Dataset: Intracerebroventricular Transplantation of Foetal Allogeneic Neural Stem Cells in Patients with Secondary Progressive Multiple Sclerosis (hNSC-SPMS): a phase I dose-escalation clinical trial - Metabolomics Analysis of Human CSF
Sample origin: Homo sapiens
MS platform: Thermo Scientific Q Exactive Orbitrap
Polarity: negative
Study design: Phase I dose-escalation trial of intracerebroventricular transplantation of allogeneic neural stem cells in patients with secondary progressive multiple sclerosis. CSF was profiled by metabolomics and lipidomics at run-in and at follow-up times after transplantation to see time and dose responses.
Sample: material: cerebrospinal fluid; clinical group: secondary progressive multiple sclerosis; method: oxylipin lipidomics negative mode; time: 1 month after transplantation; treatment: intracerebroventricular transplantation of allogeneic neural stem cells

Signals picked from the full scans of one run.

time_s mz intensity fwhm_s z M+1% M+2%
352 172.0871 2.2e4 2 - - -
352 262.1560 2.2e4 3 - - -
352 187.0504 1.9e4 4 - - -
353 779.1162 1.2e5 3 1 63 84
353 171.0303 3.0e4 5 - - -
353 283.2643 1.0e5 3 - - -
353 653.0869 2.8e5 6 1 65 -
353 594.6336 4.7e4 3 - - -
353 214.0729 2.3e4 5 - - -
354 752.1945 8.1e4 2 1 77 47
354 773.2064 4.0e4 4 - - -
354 767.2084 3.6e4 2 - - -
354 659.1577 3.1e4 18 - - -
354 126.0184 2.1e4 3 - - -
354 567.0885 2.9e5 3 1 49 32
354 563.1296 6.8e4 3 - - -
354 656.0868 6.2e4 4 - - -
354 766.2086 3.5e4 2 - - -
354 768.1886 3.3e4 2 1 70 -
354 614.1315 2.8e4 1 - - -
354 579.1614 2.7e4 2 - - -
354 713.1470 2.5e4 1 - - -
354 719.1496 1.4e5 4 1 60 77
354 667.1418 9.7e4 3 1 65 45
354 212.0572 2.3e4 3 - - -
355 727.1095 3.9e4 6 1 65 -
355 148.0141 2.3e4 9 - - -
355 134.0110 2.1e4 3 - - -
356 449.3126 3.1e4 3 - - -
356 200.0460 2.1e4 3 - - -
357 179.0453 2.6e4 10 - - -
357 294.1460 2.5e4 11 - - -
357 224.1287 2.1e4 5 - - -
357 225.0073 2.3e4 6 - - -
357 205.0612 2.1e4 7 - - -
357 168.0194 2.0e4 2 - - -
358 491.3594 5.1e4 6 - - -
358 226.1083 2.6e4 13 - - -
358 114.0741 2.5e4 5 - - -
358 154.0275 2.4e4 4 - - -
